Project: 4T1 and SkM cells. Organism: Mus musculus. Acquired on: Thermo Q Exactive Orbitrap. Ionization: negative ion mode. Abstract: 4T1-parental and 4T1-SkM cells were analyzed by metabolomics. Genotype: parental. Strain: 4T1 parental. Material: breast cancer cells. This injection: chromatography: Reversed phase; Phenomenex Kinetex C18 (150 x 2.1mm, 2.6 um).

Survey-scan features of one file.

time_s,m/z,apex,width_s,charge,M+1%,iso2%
151,221.066,2.1e3,3,-,-,-
152,392.308,4.3e4,73,1,17,-
152,387.294,3.6e4,43,-,-,-
152,533.352,2.8e4,41,1,41,14
152,118.931,2.7e4,3,-,-,-
152,451.292,1.7e4,36,1,37,-
152,297.244,1.7e4,2,-,-,-
152,441.262,1.3e4,42,-,-,-
152,311.296,6.8e3,4,-,-,-
152,549.290,5.4e3,3,-,-,-
152,780.572,4.3e3,23,-,-,-
152,158.911,4.1e3,27,-,-,-
152,95.552,4.0e3,42,-,-,-
152,181.036,3.0e3,18,-,-,-
152,375.053,2.7e3,4,-,-,-
152,389.524,2.6e3,3,-,-,-
152,130.050,2.6e3,12,-,-,-
152,523.218,2.6e3,5,-,-,-
152,657.335,2.5e3,5,-,-,-
152,431.320,2.3e3,8,-,-,-
152,189.016,2.2e3,5,-,-,-
152,221.800,2.1e4,23,-,-,-
152,883.535,1.5e4,6,1,45,26
152,819.596,1.3e4,28,-,-,-
152,857.519,1.2e4,5,1,50,-
152,580.360,8.3e3,46,-,-,-
152,778.560,6.7e3,28,-,-,-
152,105.044,4.8e3,4,-,-,-
152,136.947,4.8e3,11,-,-,-
152,551.362,4.5e3,13,-,-,-
152,642.575,3.8e3,3,-,-,-
152,138.940,3.0e3,8,-,-,-
153,99.924,9.5e3,4,-,-,-
153,557.497,8.4e4,2,1,35,-
153,133.051,2.5e4,4,-,-,-
153,91.029,1.5e4,6,-,-,-
153,124.050,9.7e3,4,-,-,-
153,323.190,7.0e3,3,-,-,-
153,144.056,5.8e3,9,-,-,-
154,110.991,3.5e3,4,-,-,-
